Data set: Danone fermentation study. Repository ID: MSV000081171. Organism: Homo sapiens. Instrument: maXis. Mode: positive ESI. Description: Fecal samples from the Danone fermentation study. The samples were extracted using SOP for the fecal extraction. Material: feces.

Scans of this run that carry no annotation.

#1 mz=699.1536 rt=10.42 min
```
696.4714 999
696.1304 665
696.8032 584
697.1360 251
233.1722 235
117.0903 228
438.2843 194
101.0950 193
87.0427 186
81.0313 166
447.2851 163
467.3116 143
630.5331 136
438.7895 114
248.1640 110
697.4738 99
175.1318 97
214.1388 97
695.9575 94
696.5284 90
525.3481 89
419.2584 86
```

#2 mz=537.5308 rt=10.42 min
```
282.2792 999
537.5355 711
283.2809 320
281.2949 295
299.3085 224
283.2402 54
284.2821 54
337.1070 53
327.3290 50
535.4063 45
231.0976 41
254.2450 41
```

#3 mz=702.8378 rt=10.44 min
```
365.1357 999
117.0905 813
247.8290 558
325.2224 498
505.3328 478
87.0435 452
679.4663 444
496.8218 438
563.3773 429
699.4573 427
496.3326 421
99.0805 369
699.9764 369
186.1227 364
447.2909 361
344.8988 349
438.2861 335
267.1776 326
157.1197 295
233.1752 289
525.3481 289
389.2521 286
```

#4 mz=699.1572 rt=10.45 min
```
696.4651 999
696.8045 529
696.1321 483
559.5171 445
87.0437 375
175.1332 369
389.2482 329
447.2965 323
697.4728 274
525.3510 249
267.1806 240
117.0905 213
496.3335 211
371.2384 198
99.0792 190
273.1900 186
247.8317 185
81.0312 177
560.5214 177
215.1436 175
561.5287 154
325.2181 145
```

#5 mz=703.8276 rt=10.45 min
```
365.1355 999
703.8215 676
267.1797 547
117.0901 544
87.0444 513
175.1304 401
467.3082 395
409.2678 379
305.8718 368
505.3355 343
244.1683 310
525.8553 305
621.4130 285
438.2859 281
325.2177 279
233.1734 277
563.3719 277
247.8277 270
679.4600 268
447.2910 261
496.3299 245
364.2488 236
```

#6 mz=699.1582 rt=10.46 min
```
696.4642 999
696.1412 822
696.8067 734
87.0465 652
389.2537 642
559.5102 624
467.3106 558
305.8695 539
447.2914 515
115.0733 478
117.0917 454
175.1312 411
679.4621 411
560.5185 405
563.3780 402
525.3560 344
325.2227 335
244.1664 326
621.4184 320
371.2357 308
487.3291 308
101.0952 301
```

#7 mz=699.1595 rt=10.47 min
```
696.8101 999
696.4744 859
87.0430 854
81.0314 843
438.2893 822
559.5181 758
117.0907 726
247.8325 721
99.0799 708
267.1792 680
409.2696 661
697.1405 618
215.1441 594
389.2521 594
696.1428 594
467.3107 581
525.3538 576
447.2995 535
115.0759 529
496.3281 517
679.4633 509
157.1217 488
```

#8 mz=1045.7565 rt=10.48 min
```
1045.7462 999
1044.2214 669
87.0434 464
853.5927 295
563.3701 248
737.5109 248
99.0790 244
1024.2124 240
175.1349 209
447.2974 205
911.6337 199
117.0942 197
1023.7156 181
680.4565 155
795.5351 150
621.4264 146
679.4609 142
1028.7198 142
1043.2854 140
1044.1316 138
203.1262 118
1042.2551 116
```

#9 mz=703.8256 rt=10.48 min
```
325.2193 999
365.1384 981
87.0430 897
701.5128 869
305.8705 799
505.3370 743
563.3756 714
447.2909 699
679.4710 674
117.0903 619
467.3115 619
247.8305 581
244.1665 576
233.1765 573
703.8173 551
621.4211 546
157.1217 543
267.1764 521
389.2534 511
525.3584 511
99.0805 493
215.1445 491
```

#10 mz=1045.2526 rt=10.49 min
```
1045.2499 999
87.0431 335
737.5097 299
563.3820 260
911.6420 241
1023.7000 222
853.5975 199
795.5456 197
738.5082 193
1042.7859 193
621.4223 189
1024.1837 159
1041.7430 154
912.6375 150
505.3489 146
389.2448 144
854.5893 136
175.1341 131
157.1236 129
203.1270 125
429.2788 123
261.1685 121
```

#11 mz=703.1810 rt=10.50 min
```
563.3785 999
117.0909 910
679.4623 839
496.3320 829
467.3112 809
365.1365 789
409.2653 781
701.5060 773
505.3358 722
175.1332 678
87.0435 646
325.2197 644
389.2512 634
99.0801 626
438.2893 563
305.8729 520
81.0304 517
267.1770 506
447.2965 456
621.4182 450
438.7900 424
233.1773 422
```

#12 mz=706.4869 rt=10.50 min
```
706.4871 999
704.8352 69
704.4999 68
365.1371 35
99.0815 28
117.0917 25
563.3765 25
704.1574 24
447.2935 22
87.0434 21
679.4619 20
247.8297 19
621.4193 19
438.2920 19
467.3081 19
267.1760 19
305.8719 18
244.1674 18
505.3354 18
496.3343 17
703.8195 17
325.2190 15
```

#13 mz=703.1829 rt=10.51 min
```
117.0908 999
438.2894 967
305.8742 960
679.4595 954
447.2967 930
87.0441 897
496.3318 785
621.4175 725
505.3387 718
81.0308 692
563.3798 683
467.3043 619
325.2186 614
525.3487 592
389.2516 567
233.1756 545
186.1270 539
438.7914 524
365.1386 512
157.1237 478
380.2460 471
267.1811 452
```

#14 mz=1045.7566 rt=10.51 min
```
1045.7576 999
1044.2273 384
911.6313 238
621.4150 205
795.5435 180
1024.1926 165
563.3807 133
87.0436 129
679.4684 128
737.5049 126
853.5903 109
796.5660 88
912.6231 88
1043.2822 86
233.1802 84
969.7027 78
680.4655 76
447.2855 75
1024.7233 71
99.0790 70
313.2011 69
1041.7523 64
```

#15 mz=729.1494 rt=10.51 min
```
685.4352 999
706.4847 787
706.1516 764
706.8206 469
727.4718 455
686.4420 444
725.4938 259
707.1516 220
705.4651 200
725.8207 192
726.8455 155
726.6151 132
707.4994 124
726.5734 123
687.4390 114
706.7302 107
337.1035 64
705.8044 59
726.1553 58
707.8224 55
725.5829 55
503.3151 52
```

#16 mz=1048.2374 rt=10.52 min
```
1048.2340 999
1046.7073 216
1045.2501 94
1045.7544 88
1046.2527 69
1044.7347 39
87.0441 26
911.6240 25
1044.2363 25
737.5015 23
563.3746 22
795.5392 19
621.4212 19
679.4543 17
117.0893 17
1046.6245 17
853.5928 17
969.6854 15
99.0813 13
1027.7378 12
175.1329 12
505.3425 12
```

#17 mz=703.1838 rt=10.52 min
```
621.4218 999
175.1339 954
117.0926 842
438.2897 816
447.2935 791
563.3758 785
325.2202 749
679.4604 746
467.3145 696
409.2692 693
496.3311 686
365.1398 666
389.2510 663
505.3388 636
305.8720 594
81.0316 564
698.8218 559
87.0439 551
680.4659 548
233.1783 527
525.3539 509
302.2080 482
```

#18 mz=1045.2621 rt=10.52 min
```
1045.2535 999
737.5051 397
795.5482 347
853.5883 320
87.0427 302
505.3401 276
563.3783 230
911.6160 207
157.1231 171
621.4220 167
679.4601 167
622.4207 156
970.6685 155
969.6769 142
389.2496 133
1042.7809 127
1024.2037 125
738.5009 122
1027.7705 122
854.5873 115
735.4915 112
1043.2432 112
```

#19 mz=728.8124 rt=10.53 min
```
706.1552 999
706.4863 970
685.4384 958
706.8171 715
707.1546 548
686.4436 460
725.5025 301
725.1615 285
725.8250 211
707.4911 150
726.1365 128
687.4435 113
726.5021 112
726.5995 104
726.0022 97
705.8041 91
725.5955 91
705.4993 82
707.2309 73
707.3272 72
688.4635 71
409.7711 68
```

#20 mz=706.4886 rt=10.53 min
```
706.4879 999
704.4977 70
704.8360 65
117.0916 31
467.3133 27
621.4191 26
496.3320 26
365.1377 25
699.1631 24
267.1797 22
438.2899 21
175.1348 21
679.4647 21
447.2936 20
99.0811 19
186.1234 19
325.2233 18
563.3815 17
247.8311 17
305.8731 16
233.1762 16
409.2671 15
```

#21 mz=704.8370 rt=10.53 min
```
704.8360 999
117.0911 622
438.2894 590
447.2968 581
621.4213 559
679.4614 535
365.1383 533
505.3355 528
467.3130 498
563.3785 494
99.0815 488
389.2518 405
247.8320 371
496.3305 364
175.1346 355
409.2695 347
267.1783 320
233.1773 308
680.4679 299
157.1229 277
305.8721 276
622.4303 276
```

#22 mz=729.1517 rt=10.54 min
```
706.1553 999
706.4918 639
685.4402 638
706.8227 467
727.4758 392
707.1532 357
686.4464 249
707.4840 184
725.8290 164
726.1525 135
725.5893 131
726.6025 120
725.1663 97
725.4924 92
687.4482 57
705.7845 52
707.8145 51
726.4754 50
726.5211 49
706.9306 46
705.8310 45
267.1765 44
```

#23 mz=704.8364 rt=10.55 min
```
704.8362 999
679.4612 490
117.0911 354
447.2932 344
365.1390 323
438.2914 303
505.3382 295
325.2219 294
563.3810 292
467.3127 284
305.8746 284
267.1802 278
621.4247 277
99.0801 276
699.1616 264
175.1339 258
244.1683 249
698.8270 240
525.3516 210
233.1777 204
247.8318 199
554.3748 199
```

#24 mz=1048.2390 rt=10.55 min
```
1048.2351 999
1046.7056 135
1045.7560 124
1045.2507 75
1046.2616 55
795.5458 27
679.4554 27
737.5010 21
505.3314 20
1044.7233 19
563.3759 18
911.6354 16
1044.2355 15
1027.7068 15
117.0899 14
854.5970 13
969.6594 13
389.2504 13
912.6349 13
447.2951 12
87.0450 12
853.5873 12
```

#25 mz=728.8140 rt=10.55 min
```
706.4892 999
706.1505 822
706.8221 619
685.4377 541
686.4391 432
707.4930 283
707.1580 265
725.4969 237
725.1586 168
725.5895 134
726.5964 124
726.1484 118
725.8347 109
726.4924 101
724.8242 80
706.7054 67
87.0446 58
705.5068 47
705.8185 47
706.7601 44
706.9361 44
675.4344 43
```

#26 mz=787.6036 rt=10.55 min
```
785.5211 999
187.0391 763
787.6016 662
786.0259 370
124.0865 225
783.8719 211
706.4782 206
785.5956 206
205.0502 192
445.2311 173
783.5458 161
309.2714 157
623.5706 157
87.0466 152
720.6063 152
763.0141 147
747.4839 145
784.2170 136
195.1027 126
785.4345 126
188.0432 110
189.0451 108
```

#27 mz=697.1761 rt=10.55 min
```
447.2987 999
267.1786 880
117.0907 857
505.3374 803
438.2868 750
409.2665 747
233.1732 658
380.2520 617
679.4631 608
186.1261 593
389.2482 572
101.0978 495
81.0314 489
99.0811 486
525.3520 477
554.3741 471
247.8312 468
380.7519 457
467.8104 457
559.5189 457
563.3733 445
496.3403 439
```

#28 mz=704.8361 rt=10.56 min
```
704.8330 999
447.2942 374
365.1373 344
117.0902 316
186.1247 305
247.8289 287
267.1791 286
679.4626 280
305.8740 280
409.2677 243
467.3134 240
438.2895 225
389.2529 221
99.0795 217
621.4208 213
699.1620 213
215.1459 209
244.1675 206
699.4901 198
273.1888 198
505.3347 196
175.1332 196
```

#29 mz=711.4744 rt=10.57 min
```
707.8295 999
707.4875 718
711.4785 397
708.1610 362
707.1602 346
366.1436 335
365.1389 248
708.5000 182
709.5030 170
706.8354 124
641.5392 103
706.4970 70
367.1407 68
707.9785 57
709.5828 53
403.3088 51
447.2851 51
429.2811 50
709.1960 50
563.3718 47
355.8933 46
389.2485 46
```

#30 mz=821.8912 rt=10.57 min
```
821.8859 999
820.2406 298
802.8782 222
818.6856 137
818.9209 110
803.8913 107
803.5640 106
706.1542 100
819.6355 91
818.5892 89
819.8878 82
819.9148 82
87.0446 79
261.1694 79
776.0764 74
790.8929 74
819.7218 71
321.2039 66
417.2556 64
456.5511 61
699.9935 61
247.8306 60
```

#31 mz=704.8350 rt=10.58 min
```
704.8362 999
447.2953 321
679.4618 316
621.4180 316
117.0915 299
467.3080 289
305.8748 285
233.1768 282
505.3361 263
215.1458 256
365.1400 252
389.2516 244
325.2195 234
99.0806 227
175.1336 223
186.1235 221
267.1781 215
496.3315 212
554.3746 210
699.1613 197
247.8329 195
157.1229 194
```

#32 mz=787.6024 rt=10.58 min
```
786.0148 999
187.0371 976
787.6025 974
785.5205 727
706.4943 255
783.8801 204
706.1636 164
533.4296 159
124.0880 153
445.2267 142
706.8445 138
784.5651 134
472.3167 130
783.5268 119
234.7886 111
188.0398 106
309.2864 102
117.9661 100
585.9072 98
205.0453 94
785.9156 91
747.4601 89
```

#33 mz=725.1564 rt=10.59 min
```
706.1543 999
706.4864 780
725.1567 676
706.8199 590
685.4412 488
707.1556 369
686.4438 283
723.5107 105
87.0432 83
723.1642 79
723.5480 73
117.0926 72
687.4502 56
389.2535 56
706.9830 53
722.5170 53
707.4897 52
337.1040 51
99.0791 46
317.2119 45
707.8295 45
588.5496 43
```

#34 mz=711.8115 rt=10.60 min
```
711.8168 999
366.1423 563
707.4940 493
708.1637 493
707.8329 275
365.1378 237
409.2711 186
708.4797 186
117.0908 183
710.1496 170
679.4540 154
706.8135 154
403.2466 148
707.1627 145
709.5176 143
709.8076 143
431.3315 132
692.6782 127
325.2026 124
175.1347 121
331.2123 121
273.1668 118
```

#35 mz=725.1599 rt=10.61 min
```
725.1581 999
706.1504 851
706.4862 753
706.8237 683
685.4359 519
686.4405 282
707.1610 231
723.5029 161
707.4811 152
723.1639 104
722.5164 99
723.6064 92
87.0442 77
337.1118 77
117.0922 76
687.4402 73
175.1369 55
115.0726 54
466.2992 49
445.2818 46
258.1719 44
305.1985 44
```

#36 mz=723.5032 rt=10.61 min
```
685.4368 999
706.4899 729
706.1530 659
87.0444 414
686.4423 392
706.8184 334
721.5159 328
723.5062 306
721.6314 257
101.0700 233
337.1044 196
588.5445 172
706.0908 172
557.0589 162
555.4191 153
641.4345 144
677.4542 141
720.5964 138
99.0793 135
445.2705 126
712.0675 126
720.2600 126
```

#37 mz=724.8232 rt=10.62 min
```
724.8245 999
706.1530 754
706.4951 722
685.4427 522
706.8229 448
686.4435 234
723.1680 196
707.1572 158
87.0450 146
117.0919 111
721.5199 100
706.0851 69
721.6267 69
200.1204 66
722.6287 65
722.5185 65
707.4958 57
663.4528 53
287.1859 49
244.1658 43
387.2464 42
```

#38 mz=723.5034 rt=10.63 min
```
685.4447 999
706.1514 729
87.0435 488
706.4959 444
723.5010 290
686.4319 288
706.8301 248
720.4945 201
244.1676 176
721.6292 146
720.6441 141
215.1423 139
619.3986 139
99.0815 134
563.3698 134
683.4487 134
337.1110 126
447.2888 124
611.4030 124
258.1604 114
101.0969 104
686.4841 104
```

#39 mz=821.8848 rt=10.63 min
```
821.8862 999
819.9077 302
820.2372 223
706.4942 112
818.5703 92
819.5986 87
803.2346 76
341.1900 67
819.6600 64
87.0441 61
200.1165 56
565.4360 54
704.5304 44
765.4917 44
803.4831 44
226.9512 42
539.2787 42
90.9757 41
567.4684 41
784.1624 41
786.5370 41
818.9140 41
```

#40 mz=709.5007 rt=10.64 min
```
706.4871 999
706.1525 921
706.8216 701
707.1561 328
707.4921 149
707.8237 49
```

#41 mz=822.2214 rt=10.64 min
```
822.2274 999
820.5714 576
820.2380 478
819.9037 321
819.6091 243
806.5355 173
803.5573 161
226.9520 145
803.2340 127
818.5428 118
818.5790 118
706.1564 104
819.7107 104
87.0469 91
341.1945 91
787.0597 91
706.8090 89
583.4089 84
772.1897 82
99.0844 78
233.1675 75
258.1644 73
```

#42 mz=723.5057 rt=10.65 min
```
723.5078 999
685.4392 926
706.1492 596
87.0435 472
686.4321 363
706.4821 314
283.2605 216
721.6158 206
706.8158 203
721.6569 201
721.4894 187
325.2162 181
720.5051 174
244.1643 152
721.5377 149
720.6414 145
99.0810 135
677.4522 133
315.2015 123
720.6044 123
```

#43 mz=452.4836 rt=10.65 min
```
452.4862 999
284.3015 114
450.1935 81
90.9753 64
228.2293 60
87.0435 47
270.3145 47
411.0355 45
252.9572 44
383.0177 37
202.2075 35
279.0074 30
239.1270 27
```

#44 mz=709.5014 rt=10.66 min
```
706.4868 999
706.1524 823
706.8215 694
707.1560 332
707.4926 134
707.8206 48
```

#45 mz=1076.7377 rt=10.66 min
```
1076.7329 999
1047.7502 237
1048.2271 215
1074.2528 198
1073.2550 184
1073.7675 179
87.0418 175
1074.7626 153
1053.2404 87
1054.2534 81
1049.2152 71
157.1208 64
203.1239 64
186.1230 63
1073.5518 60
707.1605 55
732.9595 53
1075.1376 51
341.1964 50
706.1634 48
1072.2737 48
515.3306 46
```

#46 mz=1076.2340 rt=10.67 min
```
1076.2325 999
1073.7531 231
1048.2365 131
1073.2423 129
87.0430 111
1047.7280 86
1074.2665 73
706.8311 49
1049.2271 49
1048.7217 48
1048.1394 44
1074.2229 44
853.5785 40
1053.7214 40
1074.6953 36
1054.2223 35
117.0899 33
767.2770 30
866.6723 30
1053.2163 29
194.0128 28
217.0438 28
```

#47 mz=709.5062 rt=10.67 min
```
706.4872 999
706.1518 786
706.8217 668
707.1564 310
707.4948 112
707.8269 43
```

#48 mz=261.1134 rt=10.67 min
```
261.1139 999
189.0912 92
141.1633 74
122.0801 49
151.9881 46
```

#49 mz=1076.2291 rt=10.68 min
```
1076.2383 999
1073.2582 195
1073.7402 99
1074.2692 92
1047.7451 86
1073.8009 72
1048.2483 71
1048.7452 61
87.0434 59
203.1280 45
1052.7292 41
117.0952 29
1073.6390 29
399.2312 27
1053.7372 26
277.1587 25
571.2108 25
1072.2164 24
918.4651 23
226.1146 23
706.8294 23
157.1242 22
```

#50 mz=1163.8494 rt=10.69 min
```
1163.8446 999
397.2719 139
772.5475 88
771.5362 75
1048.2216 66
398.2823 57
415.2800 57
358.2858 45
1159.9042 44
315.2037 40
1076.2350 40
790.5700 37
413.1957 35
1077.2440 34
1145.3007 33
967.6943 32
462.9088 31
953.0892 31
463.2185 29
762.5027 29
789.5851 28
1099.9731 28
```

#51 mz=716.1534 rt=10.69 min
```
716.1532 999
714.4916 261
712.4773 256
714.1785 256
713.8161 205
87.0392 203
99.0792 171
157.1235 171
712.8121 171
337.1075 166
81.0286 152
115.0736 142
186.1234 142
545.3577 128
101.0704 123
526.3409 123
447.2856 121
621.4171 118
554.8562 116
563.3801 116
713.1488 116
437.7804 113
```

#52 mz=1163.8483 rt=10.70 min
```
1163.8542 999
789.5679 102
1076.7423 93
397.2722 92
771.5491 86
1077.2761 68
772.5596 54
358.2816 50
790.5687 48
1077.7312 45
1160.2170 45
1025.1100 43
841.5856 33
1159.8689 33
1078.2544 30
389.9489 30
1161.7401 30
1160.8026 29
357.2768 28
767.8399 28
1076.0753 28
308.0588 27
```

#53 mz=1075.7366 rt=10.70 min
```
1075.7268 999
1073.7502 239
1073.2581 122
87.0434 108
1053.7303 67
1053.2208 65
1052.6832 43
1047.7468 42
1054.2034 42
359.2061 39
940.6457 39
1072.6196 38
939.8317 35
997.6558 35
847.1823 34
1071.3026 30
1073.1776 30
1073.6630 30
81.0308 29
117.0944 29
854.5954 28
115.0746 26
```

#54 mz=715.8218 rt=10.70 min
```
715.8165 999
87.0444 278
99.0791 218
714.1658 182
325.2167 166
713.9691 166
712.1475 139
403.2491 137
227.8071 135
712.4611 132
115.0751 130
380.2542 130
447.2967 130
117.0887 123
287.1830 119
337.0963 115
583.4055 110
379.7398 108
713.5053 105
712.5173 101
285.8541 99
139.0725 97
```

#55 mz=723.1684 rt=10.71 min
```
723.1633 999
87.0434 809
685.4390 696
117.0900 463
325.2215 394
233.1770 384
99.0814 330
721.4929 311
215.1471 298
175.1335 284
200.1208 255
244.1639 255
305.8715 235
679.4631 233
686.4429 220
720.6312 213
721.6313 213
81.0321 205
409.2654 203
706.1482 193
313.1976 183
374.2517 181
```

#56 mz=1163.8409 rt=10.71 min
```
1163.8469 999
771.5488 261
1076.7396 211
1077.2244 117
772.5603 115
1075.7239 98
357.2731 96
397.2708 82
790.5529 79
930.6732 74
1160.8431 74
706.4802 72
1076.2009 69
353.0793 62
620.9360 62
714.5582 62
1047.7321 62
1077.7527 58
358.2824 53
1160.2271 50
201.1248 48
297.2747 48
```

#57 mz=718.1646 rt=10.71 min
```
716.1548 999
715.4846 702
715.8181 595
87.0429 421
99.0800 267
117.0926 244
467.3133 224
283.2619 217
716.4901 193
716.5534 176
186.1232 172
233.1733 168
447.2982 166
255.1623 148
286.1885 148
229.1402 133
715.1577 129
81.0318 123
200.1244 121
364.2525 117
247.8315 115
621.4193 107
```

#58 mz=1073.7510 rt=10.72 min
```
1073.7510 999
87.0428 436
1071.2737 358
117.0881 270
1053.2344 253
1052.7272 205
1053.7433 196
824.0168 183
669.9995 179
215.1505 175
1067.8022 161
338.1224 157
940.6490 157
258.1666 153
548.8510 148
620.4115 148
1070.6460 144
676.9613 135
679.4716 135
100.0797 131
666.7140 131
1071.7653 131
```

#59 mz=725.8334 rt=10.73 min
```
725.8333 999
723.5012 139
724.1768 122
723.8420 102
723.1650 94
706.4879 82
685.4362 73
706.1510 72
686.4379 51
305.8752 48
87.0440 46
117.0905 42
706.8170 38
81.0309 37
186.1244 33
233.1744 33
496.3402 30
505.3375 30
101.0949 27
229.1468 26
99.0825 26
447.3011 25
```

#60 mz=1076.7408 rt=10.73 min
```
1076.7417 999
1073.7559 204
1074.2523 162
1074.7896 98
87.0447 88
1074.7563 87
1073.2518 68
1048.2408 55
1075.2407 52
1047.7308 38
1052.7283 38
1048.7584 35
1054.2065 31
203.1277 30
679.4528 30
1053.2306 29
186.1256 27
881.5793 27
589.3570 26
680.4789 26
345.2352 25
445.2726 25
```
